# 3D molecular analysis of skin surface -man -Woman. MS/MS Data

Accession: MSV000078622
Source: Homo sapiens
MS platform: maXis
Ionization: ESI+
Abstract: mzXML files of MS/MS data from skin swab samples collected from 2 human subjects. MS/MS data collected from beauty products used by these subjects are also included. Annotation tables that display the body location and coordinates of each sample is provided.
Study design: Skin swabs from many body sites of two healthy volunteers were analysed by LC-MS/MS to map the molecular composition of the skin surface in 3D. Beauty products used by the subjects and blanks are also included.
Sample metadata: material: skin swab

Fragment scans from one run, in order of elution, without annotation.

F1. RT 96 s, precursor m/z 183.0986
(97.971,22)
(99.970,20)
(112.952,17)
(113.929,21)
(113.961,19)
(125.987,26)
(139.964,22)
(141.852,21)
(141.958,100)
(142.959,15)
(151.985,17)
(157.015,22)
(159.968,61)
(183.097,82)

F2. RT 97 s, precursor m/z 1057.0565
(341.920,18)
(435.505,30)
(503.770,27)
(647.701,25)
(800.139,21)
(923.017,24)
(944.019,100)
(985.417,4)
(996.623,35)
(1039.917,26)
(1039.962,34)

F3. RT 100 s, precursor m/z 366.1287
(144.962,48)
(145.015,86)
(229.108,62)
(261.084,78)
(281.988,53)
(300.181,24)
(306.180,50)
(354.806,100)
(359.252,71)
(362.909,19)

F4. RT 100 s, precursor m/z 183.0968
(89.992,16)
(97.970,24)
(100.932,16)
(104.017,16)
(112.958,14)
(113.961,15)
(125.985,15)
(141.958,100)
(142.957,17)
(155.071,24)
(159.967,26)
(162.012,18)
(165.107,19)
(183.099,99)

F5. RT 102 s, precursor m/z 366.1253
(100.962,76)
(111.050,90)
(186.960,59)
(267.084,67)
(282.025,81)
(364.359,100)

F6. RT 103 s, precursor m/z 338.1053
(87.009,20)
(198.812,24)
(209.095,32)
(217.037,17)
(233.169,20)
(242.931,28)
(267.116,18)
(272.087,26)
(307.334,24)
(313.146,28)
(315.168,21)
(335.397,30)
(336.294,21)
(338.105,100)

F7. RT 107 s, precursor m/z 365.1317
(157.060,88)
(163.040,100)
(196.885,30)
(218.065,74)
(242.879,84)
(251.096,88)
(288.868,65)
(301.144,60)
(317.884,63)

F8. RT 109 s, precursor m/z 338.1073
(156.049,63)
(166.964,24)
(185.019,33)
(194.083,100)
(196.924,90)
(201.046,80)
(209.077,73)
(296.129,77)
(299.092,73)
(317.901,92)
(335.842,45)
(336.068,84)
(336.185,80)
(336.360,24)

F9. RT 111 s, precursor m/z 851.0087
(175.987,58)
(238.091,82)
(252.966,71)
(299.919,73)
(337.968,56)
(339.939,56)
(359.942,76)
(392.396,63)
(564.966,56)
(583.971,60)
(640.982,69)
(655.943,69)
(742.630,61)
(808.002,100)

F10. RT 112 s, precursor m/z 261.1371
(132.101,52)
(157.085,29)
(190.061,42)
(198.113,43)
(231.010,38)
(237.935,54)
(243.058,40)
(243.937,38)
(244.121,30)
(245.107,56)
(259.116,49)
(259.153,45)
(261.137,100)

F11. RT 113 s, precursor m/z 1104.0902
(99.978,17)
(182.090,18)
(183.098,100)
(184.097,22)
(597.579,20)
(705.978,18)
(783.070,18)
(824.377,20)
(828.840,16)
(943.941,15)
(943.998,18)
(945.011,16)
(1050.431,19)
(1083.974,18)

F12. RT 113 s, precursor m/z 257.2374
(106.944,36)
(125.130,24)
(135.079,22)
(161.956,28)
(177.946,29)
(186.902,24)
(199.179,28)
(212.020,25)
(219.059,21)
(220.210,25)
(223.133,27)
(237.155,28)
(238.226,24)
(257.240,100)

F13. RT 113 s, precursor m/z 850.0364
(231.080,39)
(264.860,41)
(293.177,42)
(318.903,50)
(319.956,41)
(328.961,51)
(361.984,37)
(411.953,35)
(451.944,79)
(475.116,37)
(481.943,35)
(508.790,36)
(594.440,44)
(807.994,100)

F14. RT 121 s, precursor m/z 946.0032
(430.527,18)
(457.853,9)
(619.868,9)
(661.122,10)
(689.862,7)
(720.559,12)
(851.113,10)
(868.598,14)
(936.618,10)
(943.202,12)
(943.813,15)
(943.988,100)
(944.302,7)
(946.009,11)

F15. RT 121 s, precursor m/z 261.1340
(110.049,22)
(132.116,14)
(138.035,5)
(160.957,34)
(196.126,33)
(198.113,34)
(198.927,38)
(199.927,12)
(208.925,40)
(235.009,23)
(244.149,52)
(261.134,100)

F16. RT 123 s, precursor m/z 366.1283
(169.805,100)
(233.185,71)
(247.097,71)
(290.854,58)
(301.154,38)
(323.304,53)
(364.249,85)

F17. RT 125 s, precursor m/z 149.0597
(79.080,62)
(100.956,79)
(110.087,100)
(130.011,69)
(132.002,25)

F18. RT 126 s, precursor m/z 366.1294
(138.000,54)
(179.020,100)
(195.951,56)
(253.904,61)
(280.063,34)
(341.236,59)
(359.244,93)

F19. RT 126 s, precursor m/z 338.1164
(173.094,75)
(174.133,74)
(176.981,79)
(181.884,46)
(206.092,49)
(258.303,100)
(265.109,64)
(276.226,77)
(279.224,59)
(281.260,87)
(284.816,77)
(299.691,82)
(310.664,66)
(334.108,61)

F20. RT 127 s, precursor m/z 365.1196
(154.041,9)
(168.924,100)
(243.102,100)
(305.146,55)
(309.252,55)
(315.086,87)
(325.096,79)
(340.207,58)

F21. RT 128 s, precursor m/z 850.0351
(214.917,29)
(235.983,26)
(236.907,23)
(281.982,29)
(282.995,30)
(299.925,29)
(317.940,30)
(381.874,31)
(383.950,23)
(537.602,26)
(565.960,21)
(616.187,22)
(727.875,21)
(808.000,100)

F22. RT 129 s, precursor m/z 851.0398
(400.808,30)
(469.942,30)
(691.939,44)
(751.422,32)
(756.379,31)
(764.425,53)
(776.119,25)
(778.944,30)
(807.883,40)
(807.998,100)
(808.109,45)
(813.334,34)
(838.081,38)
(851.045,60)

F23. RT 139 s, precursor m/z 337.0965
(132.114,15)
(190.877,68)
(207.113,32)
(211.994,100)
(222.915,73)
(243.223,68)
(265.891,71)
(265.923,15)
(274.861,83)
(300.153,54)
(313.202,34)
(319.116,66)
(335.254,66)

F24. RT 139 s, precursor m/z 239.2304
(161.096,61)
(191.185,77)
(197.914,100)

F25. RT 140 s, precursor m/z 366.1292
(106.017,23)
(122.092,56)
(140.030,100)
(146.069,68)
(239.269,64)
(257.267,66)
(264.070,68)
(281.183,53)
(301.147,50)
(331.178,27)
(341.181,42)
(341.416,76)

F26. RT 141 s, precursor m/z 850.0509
(234.969,28)
(241.958,37)
(246.999,38)
(441.992,31)
(489.061,31)
(563.963,33)
(647.949,35)
(655.957,32)
(683.431,30)
(797.703,41)
(807.982,58)
(807.989,100)
(808.063,37)
(809.081,35)

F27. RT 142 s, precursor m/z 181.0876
(85.902,38)
(93.902,6)
(97.966,41)
(113.965,36)
(124.923,30)
(141.959,97)
(156.150,42)
(159.971,100)
(181.087,93)

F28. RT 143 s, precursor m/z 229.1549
(131.979,36)
(141.959,59)
(160.972,55)
(179.993,52)
(186.951,39)
(189.031,45)
(209.210,38)
(229.153,100)

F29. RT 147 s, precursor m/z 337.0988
(177.087,19)
(226.216,15)
(242.838,21)
(252.966,21)
(264.970,23)
(288.090,15)
(289.948,17)
(291.856,15)
(313.206,14)
(314.147,13)
(315.892,14)
(335.164,15)
(335.222,15)
(337.102,100)

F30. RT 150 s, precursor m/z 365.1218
(159.861,31)
(266.986,92)
(275.743,96)
(283.139,90)
(286.138,60)
(316.891,69)
(320.989,65)
(326.055,63)
(338.294,25)
(345.977,56)
(349.283,100)
(359.863,25)
(363.068,87)

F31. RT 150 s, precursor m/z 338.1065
(93.075,17)
(221.005,14)
(247.084,25)
(264.251,27)
(272.895,24)
(273.912,16)
(277.206,21)
(311.184,19)
(314.938,16)
(326.781,18)
(330.831,18)
(336.165,16)
(336.221,11)
(338.109,100)

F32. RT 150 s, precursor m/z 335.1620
(262.994,78)
(267.142,100)
(273.053,63)
(276.911,20)
(277.216,47)
(287.213,61)
(291.177,67)
(299.182,76)
(313.192,100)
(318.086,84)
(333.199,69)

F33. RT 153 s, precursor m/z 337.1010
(210.063,13)
(225.109,14)
(279.278,13)
(286.044,16)
(290.857,13)
(291.231,14)
(293.116,15)
(294.730,16)
(317.206,13)
(320.162,19)
(335.094,15)
(335.164,81)
(335.244,14)
(337.103,100)

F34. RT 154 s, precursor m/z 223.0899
(105.899,38)
(112.004,49)
(113.957,54)
(137.062,46)
(141.961,43)
(154.939,44)
(154.996,61)
(180.953,41)
(182.994,55)
(198.130,54)
(198.960,53)
(209.069,40)
(221.070,42)
(223.090,100)

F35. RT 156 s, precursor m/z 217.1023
(115.053,39)
(118.068,53)
(124.015,50)
(144.078,66)
(173.086,48)
(180.948,33)
(181.986,33)
(182.077,55)
(183.102,52)
(201.069,15)
(213.103,33)
(217.104,100)

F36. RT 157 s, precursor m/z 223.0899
(79.882,25)
(117.073,32)
(151.113,40)
(159.967,35)
(198.960,35)
(207.982,24)
(212.145,4)
(221.112,25)
(221.138,33)
(223.093,100)

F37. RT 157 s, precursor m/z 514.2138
(155.872,42)
(221.891,35)
(223.096,36)
(257.082,35)
(311.131,35)
(336.845,35)
(337.115,36)
(397.182,35)
(400.660,42)
(409.175,46)
(505.212,100)
(505.705,56)
(506.227,38)
(514.218,81)

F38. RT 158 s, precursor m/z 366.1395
(106.905,10)
(249.817,5)
(294.778,56)
(310.079,35)
(321.228,40)
(364.150,37)
(366.140,100)

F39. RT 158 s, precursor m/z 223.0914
(77.033,51)
(101.948,44)
(125.093,46)
(125.985,36)
(135.058,64)
(141.961,36)
(143.955,41)
(171.026,36)
(179.983,56)
(205.091,57)
(221.070,63)
(221.115,35)
(221.147,33)
(223.091,100)

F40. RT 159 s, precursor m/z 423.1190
(123.042,38)
(139.040,28)
(165.064,33)
(167.108,38)
(175.130,42)
(180.948,35)
(207.065,32)
(223.095,55)
(251.086,35)
(291.027,45)
(291.083,100)
(292.095,32)
(329.951,33)
(357.206,28)

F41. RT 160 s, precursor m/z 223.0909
(105.034,56)
(122.057,82)
(137.125,58)
(137.967,79)
(141.031,58)
(141.959,74)
(144.001,48)
(151.096,84)
(162.212,100)
(179.887,47)
(188.129,79)
(192.092,63)
(204.954,52)
(207.096,60)

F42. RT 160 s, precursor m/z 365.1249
(140.058,89)
(151.069,58)
(168.961,85)
(201.060,36)
(204.060,59)
(224.057,62)
(252.865,53)
(263.967,47)
(265.152,100)
(271.113,58)
(307.142,23)

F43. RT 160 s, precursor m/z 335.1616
(133.994,21)
(137.057,12)
(198.831,13)
(210.897,13)
(223.093,13)
(225.104,13)
(250.969,10)
(289.156,15)
(291.095,15)
(317.139,5)
(319.276,16)
(333.228,18)
(335.166,100)

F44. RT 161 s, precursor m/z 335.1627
(137.057,60)
(158.019,60)
(160.095,77)
(167.075,75)
(172.995,70)
(177.055,72)
(181.103,100)
(225.110,63)
(257.239,49)
(262.056,56)
(270.150,53)
(291.088,82)
(295.198,60)
(324.278,77)

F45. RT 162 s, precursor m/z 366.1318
(123.079,43)
(197.028,41)
(276.127,52)
(311.015,43)
(312.143,39)
(313.259,33)
(321.125,27)
(322.971,36)
(339.213,29)
(347.037,27)
(348.049,37)
(351.198,35)
(353.166,33)
(366.136,100)

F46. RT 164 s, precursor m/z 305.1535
(96.100,17)
(98.055,17)
(137.060,49)
(138.063,20)
(151.084,15)
(152.042,20)
(164.997,14)
(189.127,17)
(189.998,12)
(209.872,15)
(256.999,17)
(277.322,15)
(289.064,12)
(305.157,100)

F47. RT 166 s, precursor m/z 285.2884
(78.979,42)
(129.093,38)
(133.085,53)
(161.982,11)
(181.066,34)
(209.896,43)
(231.056,41)
(239.075,62)
(243.953,24)
(263.010,46)
(265.009,27)
(266.329,14)
(269.182,57)
(283.154,100)

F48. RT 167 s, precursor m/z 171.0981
(97.994,24)
(109.968,37)
(110.974,27)
(125.057,23)
(128.021,18)
(130.011,21)
(132.004,28)
(146.043,24)
(146.968,23)
(149.033,21)
(156.111,18)
(158.046,25)
(169.046,51)
(171.099,100)

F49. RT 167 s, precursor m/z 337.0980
(134.869,54)
(146.847,100)
(152.047,79)
(171.198,75)
(201.246,100)
(205.869,98)
(291.727,67)
(297.906,54)
(305.111,79)
(323.168,54)
(328.070,56)
(335.117,69)
(335.158,79)
(335.237,69)

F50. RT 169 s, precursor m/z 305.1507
(107.049,28)
(119.043,33)
(137.039,43)
(137.059,100)
(138.063,26)
(154.088,27)
(185.073,30)
(210.008,28)
(241.015,30)
(244.056,37)
(255.101,30)
(258.085,35)
(259.097,29)
(287.179,37)

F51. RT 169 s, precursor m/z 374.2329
(147.976,29)
(149.060,26)
(225.074,39)
(231.122,27)
(260.020,37)
(331.925,37)
(334.807,28)
(337.939,32)
(353.062,44)
(357.209,100)
(372.204,46)
(374.229,28)

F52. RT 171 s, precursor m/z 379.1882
(117.067,11)
(164.015,9)
(173.016,8)
(214.060,8)
(274.077,8)
(277.083,10)
(299.068,8)
(331.113,8)
(332.262,10)
(332.948,11)
(333.108,8)
(350.154,9)
(377.240,9)
(379.193,100)

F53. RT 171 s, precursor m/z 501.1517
(173.029,53)
(255.088,70)
(257.053,92)
(276.110,75)
(284.887,100)
(293.099,55)
(318.149,47)
(358.102,57)
(391.246,65)
(441.290,60)
(453.142,77)
(465.302,78)
(466.922,77)
(473.114,52)

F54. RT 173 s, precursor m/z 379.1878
(147.011,13)
(219.062,10)
(223.126,18)
(259.937,6)
(270.156,12)
(306.058,10)
(323.154,13)
(336.327,9)
(337.185,10)
(359.214,13)
(362.242,11)
(377.085,14)
(377.167,11)
(379.192,100)

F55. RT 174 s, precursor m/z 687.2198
(221.935,85)
(293.017,100)
(307.002,83)
(337.017,83)
(353.065,81)
(354.072,79)
(382.061,96)
(388.036,89)
(388.068,83)
(445.750,85)
(451.107,98)
(561.117,81)
(567.277,87)
(646.532,87)

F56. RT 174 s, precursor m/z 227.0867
(88.108,27)
(95.090,42)
(103.954,26)
(136.055,46)
(159.006,28)
(163.943,36)
(164.939,31)
(167.106,48)
(207.982,37)
(209.080,29)
(211.134,36)
(221.751,28)
(225.113,27)
(227.091,100)

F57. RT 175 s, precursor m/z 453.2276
(136.990,53)
(251.209,47)
(255.053,38)
(315.107,42)
(337.090,43)
(381.870,53)
(389.107,38)
(399.167,54)
(444.251,59)
(447.731,70)
(448.654,50)
(451.119,41)
(451.166,44)
(453.225,100)

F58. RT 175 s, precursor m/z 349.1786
(125.061,88)
(139.040,53)
(153.045,47)
(155.033,93)
(165.066,57)
(170.058,53)
(184.932,46)
(185.078,69)
(225.080,61)
(238.082,62)
(253.083,100)
(294.135,49)
(304.236,51)
(337.127,51)

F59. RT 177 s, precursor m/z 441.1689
(193.966,29)
(249.191,33)
(270.081,32)
(282.095,36)
(343.161,26)
(354.094,34)
(355.238,33)
(361.208,32)
(378.995,33)
(432.656,39)
(434.920,47)
(438.939,41)
(439.196,37)
(441.166,100)

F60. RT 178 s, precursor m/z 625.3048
(148.043,29)
(209.095,33)
(299.068,30)
(355.189,26)
(373.438,30)
(377.209,28)
(451.521,27)
(463.218,26)
(467.752,32)
(508.207,32)
(595.688,35)
(599.659,36)
(623.501,31)
(625.307,100)

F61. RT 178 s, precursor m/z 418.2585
(101.066,32)
(205.019,27)
(257.140,24)
(313.181,26)
(348.997,22)
(355.099,27)
(357.225,21)
(358.110,22)
(360.709,24)
(375.217,22)
(398.217,18)
(400.106,23)
(401.239,100)
(402.242,46)

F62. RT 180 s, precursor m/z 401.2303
(100.968,50)
(189.116,55)
(215.159,45)
(241.058,46)
(245.073,46)
(251.121,42)
(271.096,40)
(320.052,42)
(346.084,40)
(347.044,40)
(358.208,44)
(383.123,50)
(399.271,45)
(401.228,100)

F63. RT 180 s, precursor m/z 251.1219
(107.049,18)
(112.990,14)
(115.954,19)
(140.908,17)
(141.070,15)
(203.089,20)
(219.121,4)
(229.962,16)
(249.072,19)
(249.113,21)
(251.125,100)

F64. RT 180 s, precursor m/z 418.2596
(187.077,43)
(237.051,49)
(251.057,49)
(339.000,67)
(358.170,52)
(377.085,57)
(377.182,43)
(380.246,54)
(383.213,58)
(398.190,43)
(400.059,53)
(401.243,100)
(410.186,49)
(410.763,48)

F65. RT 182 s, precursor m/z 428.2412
(158.936,41)
(215.106,34)
(216.897,34)
(271.070,41)
(370.210,25)
(373.169,25)
(400.218,26)
(409.888,21)
(411.219,100)
(412.232,29)
(412.458,16)
(412.895,11)
(413.215,30)
(413.753,20)

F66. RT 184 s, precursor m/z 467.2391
(161.875,59)
(166.982,71)
(193.050,61)
(197.870,100)
(237.103,58)
(248.999,64)
(250.966,66)
(293.102,53)
(299.027,71)
(325.221,71)
(325.983,76)
(328.972,61)
(430.168,71)
(446.893,64)

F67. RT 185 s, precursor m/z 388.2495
(150.097,19)
(177.113,22)
(189.129,25)
(207.136,24)
(227.163,25)
(290.057,19)
(331.048,27)
(346.117,23)
(351.149,19)
(371.225,100)
(372.223,22)
(379.214,30)
(384.960,28)
(388.249,25)

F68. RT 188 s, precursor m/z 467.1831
(113.961,9)
(213.149,12)
(215.022,15)
(231.131,10)
(235.800,9)
(237.113,14)
(257.082,11)
(268.164,11)
(337.152,11)
(416.234,12)
(417.714,14)
(427.098,7)
(464.165,10)
(467.187,100)

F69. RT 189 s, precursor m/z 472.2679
(111.045,34)
(208.057,27)
(222.015,32)
(239.155,27)
(246.140,36)
(261.154,43)
(301.092,26)
(350.188,37)
(411.227,41)
(455.245,100)
(455.314,32)
(456.244,52)
(469.148,29)
(472.275,51)

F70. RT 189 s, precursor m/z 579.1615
(181.052,84)
(251.114,78)
(253.128,100)
(265.135,90)
(283.153,82)
(291.129,96)
(296.989,98)
(337.103,94)
(341.107,78)
(348.057,73)
(349.079,75)
(404.974,78)
(507.907,82)
(554.325,73)

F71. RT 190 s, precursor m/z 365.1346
(121.065,10)
(134.959,8)
(167.034,13)
(271.073,11)
(285.754,6)
(319.123,9)
(331.214,15)
(336.875,4)
(342.189,11)
(349.142,2)
(360.116,6)
(365.135,100)

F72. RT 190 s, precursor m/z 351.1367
(127.088,22)
(214.896,23)
(262.043,14)
(277.024,23)
(282.152,19)
(305.052,30)
(314.864,23)
(315.726,30)
(323.229,27)
(333.206,18)
(348.406,25)
(349.153,25)
(349.205,21)
(351.139,100)

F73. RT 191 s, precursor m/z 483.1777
(138.070,12)
(237.107,11)
(285.116,12)
(302.108,13)
(315.137,12)
(320.042,11)
(329.868,12)
(362.080,14)
(383.007,12)
(404.110,10)
(423.085,14)
(441.146,14)
(470.245,13)
(483.185,100)

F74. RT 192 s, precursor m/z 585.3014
(133.060,43)
(245.145,54)
(249.072,47)
(267.162,100)
(268.970,47)
(271.103,49)
(343.103,48)
(395.078,49)
(450.140,43)
(499.118,40)
(500.275,46)
(537.205,40)
(583.265,43)
(585.309,52)

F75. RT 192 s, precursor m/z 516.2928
(88.930,15)
(151.040,15)
(156.071,16)
(231.086,16)
(261.127,17)
(283.123,15)
(342.071,22)
(411.215,15)
(412.224,20)
(455.255,17)
(499.272,100)
(499.344,15)
(513.042,16)
(516.287,29)

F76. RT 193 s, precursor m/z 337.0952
(107.080,100)
(108.972,64)
(121.102,78)
(131.052,84)
(154.942,64)
(166.081,73)
(210.785,75)
(226.106,95)
(283.123,75)
(289.237,89)
(319.305,87)
(320.105,98)
(325.039,75)
(335.243,80)

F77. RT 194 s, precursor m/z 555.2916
(181.049,18)
(235.998,20)
(245.114,19)
(267.161,20)
(270.065,17)
(325.031,19)
(337.105,32)
(339.096,17)
(379.148,20)
(389.190,22)
(517.148,22)
(521.198,22)
(545.517,21)
(555.295,100)

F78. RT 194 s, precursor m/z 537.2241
(110.074,40)
(123.053,41)
(179.007,26)
(238.918,30)
(349.034,24)
(419.200,38)
(448.902,38)
(469.269,25)
(489.479,25)
(519.013,48)
(523.266,31)
(535.234,99)
(535.297,27)
(537.224,100)

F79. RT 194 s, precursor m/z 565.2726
(152.042,72)
(175.035,76)
(202.063,76)
(228.106,80)
(262.955,74)
(293.122,100)
(333.184,80)
(481.253,87)
(497.234,85)
(503.109,87)
(539.255,70)
(563.150,89)
(563.163,80)
(563.180,83)

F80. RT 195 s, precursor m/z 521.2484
(219.089,74)
(228.112,73)
(247.015,84)
(249.936,66)
(254.132,85)
(278.051,64)
(347.871,100)
(349.224,79)
(353.095,69)
(391.116,95)
(393.110,76)
(431.973,66)
(503.263,77)
(519.195,89)

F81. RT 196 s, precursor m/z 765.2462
(237.048,22)
(306.047,22)
(316.983,19)
(357.172,22)
(368.206,21)
(395.137,22)
(423.146,18)
(440.124,22)
(468.041,18)
(594.222,20)
(645.150,29)
(665.798,23)
(762.246,22)
(765.249,100)

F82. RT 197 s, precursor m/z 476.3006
(133.088,100)
(161.101,52)
(165.082,51)
(191.094,55)
(279.123,48)
(310.089,54)
(374.073,63)
(378.067,53)
(382.157,50)
(382.710,51)
(459.287,49)
(460.292,62)
(472.534,66)
(474.188,64)

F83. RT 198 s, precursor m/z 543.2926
(133.086,30)
(155.070,15)
(177.115,17)
(221.136,10)
(266.995,12)
(287.145,10)
(305.162,14)
(306.179,10)
(349.182,10)
(455.246,13)
(456.244,13)
(483.469,10)
(498.497,16)
(543.298,100)

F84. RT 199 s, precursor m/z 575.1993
(133.081,76)
(179.028,98)
(181.052,70)
(235.057,80)
(267.112,84)
(278.021,76)
(279.151,100)
(284.071,78)
(337.094,70)
(437.072,84)
(448.114,70)
(511.974,84)
(521.170,80)
(532.133,78)

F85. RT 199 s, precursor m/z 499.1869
(125.061,86)
(151.027,94)
(177.116,80)
(295.109,78)
(313.096,78)
(393.217,94)
(399.135,84)
(405.134,96)
(408.679,84)
(415.252,78)
(453.672,82)
(459.282,82)
(463.256,86)
(499.185,100)

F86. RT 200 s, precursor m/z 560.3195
(175.035,31)
(182.045,26)
(192.887,28)
(195.030,35)
(199.098,38)
(342.196,31)
(343.102,29)
(363.193,30)
(502.605,30)
(505.281,34)
(543.303,100)
(544.302,46)
(547.313,28)
(557.292,27)

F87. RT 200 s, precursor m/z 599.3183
(124.839,42)
(161.058,36)
(167.858,39)
(199.073,52)
(289.085,37)
(304.812,37)
(321.057,36)
(327.094,48)
(379.168,42)
(387.119,38)
(423.179,38)
(491.843,53)
(545.708,42)
(599.322,100)

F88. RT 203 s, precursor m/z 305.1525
(151.098,73)
(164.078,100)
(186.101,65)
(196.101,73)
(208.106,67)
(239.088,64)
(244.130,68)
(253.042,78)
(263.159,75)
(266.060,68)
(274.138,73)
(283.139,75)
(284.249,79)
(289.186,90)

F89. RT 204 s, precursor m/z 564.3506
(132.998,14)
(133.087,13)
(177.113,16)
(221.135,14)
(256.014,17)
(329.221,14)
(458.121,14)
(495.132,16)
(515.072,16)
(547.334,100)
(548.346,44)
(549.354,16)
(561.918,18)
(564.358,69)

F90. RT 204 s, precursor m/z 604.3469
(291.108,71)
(295.122,79)
(310.120,75)
(321.135,76)
(343.117,81)
(377.220,73)
(411.117,71)
(413.028,70)
(482.511,79)
(528.086,79)
(577.878,95)
(588.329,100)
(592.694,70)
(602.151,84)

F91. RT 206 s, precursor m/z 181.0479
(108.017,21)
(111.031,15)
(113.963,19)
(137.970,18)
(139.964,14)
(181.048,100)
